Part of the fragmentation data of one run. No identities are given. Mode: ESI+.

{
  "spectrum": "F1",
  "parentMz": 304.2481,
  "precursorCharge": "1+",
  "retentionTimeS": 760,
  "peaks": [[53.002, 6], [55.054, 12], [69.070, 82], [83.085, 3], [111.116, 100], [199.168, 13]]
}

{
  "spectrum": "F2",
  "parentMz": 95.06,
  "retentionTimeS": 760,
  "peaks": [[53.998, 84], [54.034, 56], [67.029, 3], [68.050, 20], [95.060, 100]]
}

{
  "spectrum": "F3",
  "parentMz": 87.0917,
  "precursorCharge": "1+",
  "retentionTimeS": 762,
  "peaks": [[53.039, 11], [58.065, 6], [70.065, 100], [79.898, 1], [87.092, 14]]
}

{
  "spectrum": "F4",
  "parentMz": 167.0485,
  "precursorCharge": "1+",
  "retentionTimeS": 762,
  "peaks": [[70.065, 2], [72.901, 2], [108.011, 17], [126.022, 100]]
}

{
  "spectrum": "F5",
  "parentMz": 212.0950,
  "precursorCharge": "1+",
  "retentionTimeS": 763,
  "peaks": [[53.002, 2], [58.065, 17], [59.049, 4], [70.065, 1], [72.081, 12], [86.096, 1], [88.076, 3], [90.091, 9], [123.011, 14], [141.021, 1], [168.068, 4], [212.096, 100]]
}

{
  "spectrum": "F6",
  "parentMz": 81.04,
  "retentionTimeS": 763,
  "peaks": [[53.998, 23], [54.034, 100]]
}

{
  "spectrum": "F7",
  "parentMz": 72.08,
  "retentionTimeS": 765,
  "peaks": [[55.054, 47], [56.050, 1], [57.057, 22], [58.080, 1], [72.081, 100]]
}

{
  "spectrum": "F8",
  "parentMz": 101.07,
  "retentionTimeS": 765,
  "peaks": [[55.954, 1], [59.061, 100], [60.044, 13], [101.070, 4]]
}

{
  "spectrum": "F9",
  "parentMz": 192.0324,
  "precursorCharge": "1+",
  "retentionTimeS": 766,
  "peaks": [[58.995, 69], [86.990, 15], [88.039, 30], [100.021, 47], [105.001, 17], [133.946, 3], [146.027, 100], [175.007, 4], [192.032, 12]]
}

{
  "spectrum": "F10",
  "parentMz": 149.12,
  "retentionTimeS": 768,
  "peaks": [[59.049, 36], [62.929, 31], [73.065, 50], [125.997, 100]]
}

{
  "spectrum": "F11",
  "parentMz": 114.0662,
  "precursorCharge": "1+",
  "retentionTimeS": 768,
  "peaks": [[86.060, 6], [86.071, 11], [104.081, 3], [114.066, 100]]
}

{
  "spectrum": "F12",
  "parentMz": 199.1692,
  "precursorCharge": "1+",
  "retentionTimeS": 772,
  "peaks": [[53.002, 9], [55.054, 16], [69.070, 100], [71.049, 2], [83.021, 2], [83.086, 2], [105.009, 2], [111.116, 79], [113.919, 1], [119.863, 2], [156.063, 2], [158.155, 2], [181.071, 2]]
}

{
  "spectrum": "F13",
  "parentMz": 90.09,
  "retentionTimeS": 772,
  "peaks": [[56.050, 2], [57.057, 2], [70.065, 11], [72.081, 100], [90.091, 50]]
}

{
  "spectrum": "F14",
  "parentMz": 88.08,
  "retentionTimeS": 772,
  "peaks": [[51.082, 2], [53.039, 3], [60.081, 4], [70.065, 100], [71.049, 4], [71.069, 4], [82.007, 2]]
}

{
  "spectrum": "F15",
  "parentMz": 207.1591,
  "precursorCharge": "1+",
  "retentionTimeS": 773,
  "peaks": [[55.054, 17], [57.070, 28], [89.060, 100], [101.096, 11], [107.070, 5], [124.087, 8], [133.086, 7], [151.098, 10]]
}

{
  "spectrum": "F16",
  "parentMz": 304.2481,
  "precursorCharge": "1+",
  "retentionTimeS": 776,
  "peaks": [[53.002, 6], [55.054, 13], [57.070, 1], [69.070, 74], [71.049, 1], [83.085, 2], [111.116, 100], [164.930, 6], [199.169, 12]]
}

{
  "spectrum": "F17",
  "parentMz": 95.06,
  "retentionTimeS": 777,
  "peaks": [[53.998, 100], [54.034, 43], [68.050, 16], [95.060, 90]]
}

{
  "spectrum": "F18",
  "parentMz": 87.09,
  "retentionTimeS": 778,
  "peaks": [[53.039, 10], [58.066, 7], [70.065, 100], [87.092, 17]]
}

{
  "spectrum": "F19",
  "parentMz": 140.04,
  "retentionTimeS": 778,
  "peaks": [[56.965, 4], [95.060, 6], [98.984, 17], [105.852, 4], [112.040, 100], [122.032, 5]]
}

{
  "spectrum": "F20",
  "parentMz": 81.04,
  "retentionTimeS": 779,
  "peaks": [[53.998, 30], [54.034, 100]]
}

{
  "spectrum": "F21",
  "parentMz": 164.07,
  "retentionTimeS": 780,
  "peaks": [[80.049, 3], [82.014, 3], [100.024, 100], [102.014, 2], [107.073, 4], [118.035, 58], [122.964, 3], [123.041, 11], [141.051, 5], [146.080, 4]]
}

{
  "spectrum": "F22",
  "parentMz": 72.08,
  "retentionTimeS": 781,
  "peaks": [[53.039, 1], [55.055, 37], [56.050, 2], [57.057, 20], [72.081, 100]]
}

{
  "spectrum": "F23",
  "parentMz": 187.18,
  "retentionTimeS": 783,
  "peaks": [[86.096, 30], [110.992, 5], [128.107, 12], [128.953, 7], [187.181, 100]]
}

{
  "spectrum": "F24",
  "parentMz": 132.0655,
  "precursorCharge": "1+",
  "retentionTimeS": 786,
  "peaks": [[56.050, 4], [58.029, 3], [58.065, 2], [58.993, 3], [60.045, 14], [68.050, 3], [70.065, 5], [72.045, 100], [73.028, 3], [73.944, 3], [85.029, 32], [86.060, 5], [100.125, 3], [114.055, 25], [132.067, 20]]
}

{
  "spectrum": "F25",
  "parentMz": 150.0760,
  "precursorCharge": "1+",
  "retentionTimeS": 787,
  "peaks": [[56.050, 1], [60.044, 11], [61.028, 1], [68.050, 1], [69.033, 2], [72.045, 78], [73.028, 2], [79.040, 1], [84.044, 3], [85.029, 27], [86.060, 2], [96.044, 2], [114.055, 28], [115.039, 2], [118.934, 1], [132.065, 100], [150.076, 3]]
}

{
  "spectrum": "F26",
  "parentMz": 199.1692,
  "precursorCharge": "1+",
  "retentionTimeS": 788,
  "peaks": [[50.969, 1], [53.002, 8], [55.054, 17], [57.070, 1], [69.070, 100], [71.049, 2], [74.096, 1], [78.925, 2], [83.085, 3], [84.080, 6], [111.116, 73], [112.112, 2], [125.108, 3], [171.088, 2]]
}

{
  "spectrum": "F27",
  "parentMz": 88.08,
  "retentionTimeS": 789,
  "peaks": [[53.039, 4], [70.020, 2], [70.065, 100], [71.049, 4], [71.069, 4]]
}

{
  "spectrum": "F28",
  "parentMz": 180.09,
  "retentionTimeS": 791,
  "peaks": [[53.039, 11], [56.965, 100], [63.029, 2], [66.975, 2], [69.033, 2], [95.049, 3], [96.044, 4], [97.991, 11], [105.033, 38], [116.003, 14], [130.095, 2], [134.012, 8], [144.067, 3], [162.077, 4]]
}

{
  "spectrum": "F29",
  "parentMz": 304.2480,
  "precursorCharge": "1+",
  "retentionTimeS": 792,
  "peaks": [[53.002, 4], [55.054, 9], [57.070, 1], [69.070, 68], [71.049, 2], [83.085, 2], [111.116, 100], [199.168, 14]]
}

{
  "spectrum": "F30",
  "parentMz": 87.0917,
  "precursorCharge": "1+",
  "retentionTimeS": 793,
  "peaks": [[53.039, 12], [58.066, 6], [70.065, 100], [87.092, 14]]
}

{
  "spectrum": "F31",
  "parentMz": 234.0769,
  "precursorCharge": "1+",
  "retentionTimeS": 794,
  "peaks": [[62.929, 39], [83.049, 3], [84.081, 4], [92.121, 2], [112.072, 3], [144.993, 15], [169.872, 4], [173.082, 3], [187.883, 100], [210.899, 45], [216.122, 3], [217.108, 11], [234.078, 18]]
}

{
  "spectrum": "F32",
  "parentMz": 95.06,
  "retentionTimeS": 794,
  "peaks": [[52.995, 3], [53.998, 92], [54.034, 44], [68.050, 15], [95.060, 100]]
}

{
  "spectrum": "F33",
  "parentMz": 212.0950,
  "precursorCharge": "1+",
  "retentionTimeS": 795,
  "peaks": [[53.002, 2], [58.065, 16], [59.049, 3], [70.065, 1], [72.081, 12], [86.096, 1], [88.075, 3], [90.092, 8], [123.011, 11], [141.021, 1], [147.068, 1], [168.068, 4], [212.096, 100]]
}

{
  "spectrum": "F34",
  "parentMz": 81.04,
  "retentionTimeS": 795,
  "peaks": [[53.998, 28], [54.034, 100]]
}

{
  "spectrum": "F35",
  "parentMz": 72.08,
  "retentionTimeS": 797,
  "peaks": [[53.039, 1], [55.055, 38], [56.050, 1], [57.057, 20], [72.081, 100]]
}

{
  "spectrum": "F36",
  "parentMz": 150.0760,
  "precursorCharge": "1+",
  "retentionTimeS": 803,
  "peaks": [[57.001, 3], [60.044, 5], [72.045, 61], [73.028, 3], [85.028, 25], [86.060, 3], [114.055, 24], [132.065, 100], [150.076, 5]]
}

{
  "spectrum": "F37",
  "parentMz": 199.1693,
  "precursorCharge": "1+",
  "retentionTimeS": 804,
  "peaks": [[53.003, 9], [55.054, 16], [69.070, 100], [74.096, 1], [83.085, 5], [84.081, 7], [111.116, 73], [125.106, 5], [140.152, 1], [158.155, 2], [171.088, 1], [181.071, 2]]
}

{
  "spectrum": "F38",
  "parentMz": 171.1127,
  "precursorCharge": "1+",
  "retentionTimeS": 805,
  "peaks": [[55.054, 10], [56.050, 2], [57.057, 11], [72.045, 20], [72.080, 4], [83.086, 2], [84.081, 7], [89.071, 11], [100.076, 11], [100.113, 4], [108.080, 15], [111.092, 7], [113.107, 7], [119.876, 2], [125.108, 100], [148.837, 2], [154.087, 3], [171.113, 77]]
}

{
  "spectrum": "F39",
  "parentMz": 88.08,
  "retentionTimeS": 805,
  "peaks": [[53.039, 4], [68.050, 2], [70.065, 100], [71.049, 4], [71.069, 3], [74.004, 2]]
}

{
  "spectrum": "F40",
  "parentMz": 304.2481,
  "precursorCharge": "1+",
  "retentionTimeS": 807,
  "peaks": [[53.002, 9], [55.054, 14], [69.070, 92], [71.049, 2], [83.085, 4], [111.116, 100], [199.169, 12]]
}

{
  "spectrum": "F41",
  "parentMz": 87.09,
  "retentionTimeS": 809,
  "peaks": [[53.039, 15], [58.065, 7], [70.065, 100], [87.092, 19]]
}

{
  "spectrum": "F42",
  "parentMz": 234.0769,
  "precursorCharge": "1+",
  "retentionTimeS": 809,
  "peaks": [[55.055, 3], [62.929, 38], [76.976, 3], [144.993, 11], [155.071, 4], [173.081, 3], [187.883, 100], [203.940, 3], [210.899, 53], [217.108, 13], [234.078, 7]]
}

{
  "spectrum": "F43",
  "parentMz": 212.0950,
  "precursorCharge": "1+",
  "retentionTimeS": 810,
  "peaks": [[53.002, 2], [58.065, 16], [59.049, 2], [70.065, 1], [72.081, 12], [88.075, 4], [90.092, 10], [123.011, 11], [168.068, 4], [212.096, 100]]
}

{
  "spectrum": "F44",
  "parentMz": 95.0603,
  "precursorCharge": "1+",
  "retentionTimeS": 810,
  "peaks": [[53.998, 83], [54.034, 34], [68.050, 10], [83.079, 4], [95.060, 100]]
}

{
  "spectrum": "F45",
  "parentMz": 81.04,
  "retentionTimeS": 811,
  "peaks": [[53.998, 30], [54.034, 100], [55.984, 5], [62.920, 5]]
}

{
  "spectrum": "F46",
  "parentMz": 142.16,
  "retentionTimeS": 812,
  "peaks": [[64.981, 4], [72.080, 24], [142.159, 100]]
}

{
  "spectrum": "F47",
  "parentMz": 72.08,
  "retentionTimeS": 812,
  "peaks": [[53.039, 1], [55.055, 37], [56.050, 3], [57.058, 20], [62.073, 1], [72.081, 100]]
}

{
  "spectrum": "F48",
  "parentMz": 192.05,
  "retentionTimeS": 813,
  "peaks": [[56.050, 7], [59.050, 6], [82.029, 41], [84.044, 100], [102.055, 15], [110.024, 9], [128.034, 27], [130.050, 13], [156.030, 10], [158.895, 6], [169.927, 8]]
}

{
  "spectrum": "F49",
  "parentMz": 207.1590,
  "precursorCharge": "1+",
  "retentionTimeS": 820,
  "peaks": [[51.994, 6], [55.054, 9], [57.070, 30], [76.096, 6], [89.060, 100], [101.096, 13], [107.070, 12], [130.087, 7], [133.086, 11], [147.867, 6], [151.096, 7], [165.115, 8]]
}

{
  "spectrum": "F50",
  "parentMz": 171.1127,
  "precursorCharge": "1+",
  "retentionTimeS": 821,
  "peaks": [[55.055, 8], [57.058, 9], [72.045, 18], [72.081, 10], [74.096, 16], [84.081, 8], [89.071, 9], [100.075, 27], [108.080, 11], [111.092, 9], [111.118, 11], [114.067, 9], [121.967, 17], [123.965, 9], [125.108, 100], [128.953, 12], [129.138, 9], [171.113, 88]]
}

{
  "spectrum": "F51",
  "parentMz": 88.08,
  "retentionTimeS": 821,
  "peaks": [[53.039, 2], [60.081, 3], [65.951, 2], [70.065, 100], [71.049, 4], [71.069, 5]]
}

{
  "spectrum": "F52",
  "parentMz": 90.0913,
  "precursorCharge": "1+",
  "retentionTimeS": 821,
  "peaks": [[57.058, 2], [70.065, 11], [72.081, 100], [73.084, 4], [90.091, 58]]
}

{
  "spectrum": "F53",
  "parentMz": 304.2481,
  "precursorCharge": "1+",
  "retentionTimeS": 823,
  "peaks": [[53.003, 6], [55.055, 11], [57.070, 1], [69.070, 77], [71.049, 2], [83.086, 3], [111.116, 100], [199.168, 13]]
}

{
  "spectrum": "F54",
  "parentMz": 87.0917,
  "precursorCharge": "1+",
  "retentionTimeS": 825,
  "peaks": [[53.039, 13], [58.066, 9], [70.065, 100], [87.092, 20]]
}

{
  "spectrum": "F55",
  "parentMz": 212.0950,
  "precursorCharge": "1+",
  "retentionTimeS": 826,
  "peaks": [[53.002, 2], [58.065, 15], [59.049, 2], [70.065, 1], [72.081, 14], [88.076, 4], [90.091, 8], [123.011, 14], [141.021, 1], [168.069, 4], [212.096, 100]]
}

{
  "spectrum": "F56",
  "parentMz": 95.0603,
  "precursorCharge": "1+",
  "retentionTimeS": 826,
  "peaks": [[52.004, 3], [53.998, 100], [54.034, 37], [68.050, 16], [95.060, 94]]
}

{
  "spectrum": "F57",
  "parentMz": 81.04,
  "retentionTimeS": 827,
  "peaks": [[53.998, 24], [54.034, 100]]
}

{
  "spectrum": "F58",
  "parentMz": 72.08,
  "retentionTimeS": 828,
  "peaks": [[53.039, 1], [55.054, 34], [56.050, 1], [57.057, 19], [70.065, 1], [72.081, 100]]
}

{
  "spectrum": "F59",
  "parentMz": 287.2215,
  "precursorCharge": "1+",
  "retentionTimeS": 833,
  "peaks": [[53.003, 8], [55.054, 22], [61.908, 4], [69.070, 98], [89.123, 4], [111.116, 100], [275.188, 5]]
}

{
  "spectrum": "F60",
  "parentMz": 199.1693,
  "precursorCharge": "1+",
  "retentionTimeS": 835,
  "peaks": [[53.002, 7], [55.054, 18], [57.070, 1], [63.886, 1], [69.070, 100], [74.096, 1], [83.086, 5], [84.081, 5], [111.116, 56], [125.108, 2], [161.004, 1], [171.088, 2], [181.071, 2]]
}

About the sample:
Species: Homo sapiens
Instrument: Q Exactive
Preparation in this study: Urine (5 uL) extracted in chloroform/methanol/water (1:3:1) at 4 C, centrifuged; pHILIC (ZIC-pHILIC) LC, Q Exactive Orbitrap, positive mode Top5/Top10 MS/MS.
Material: urine
Smoking: ExSmoker
Extract: chloroform/methanol/water (1:3:1)
Method: pHILIC, Q Exactive, positive mode MS/MS
Clinical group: resistant hypertension patients
Title: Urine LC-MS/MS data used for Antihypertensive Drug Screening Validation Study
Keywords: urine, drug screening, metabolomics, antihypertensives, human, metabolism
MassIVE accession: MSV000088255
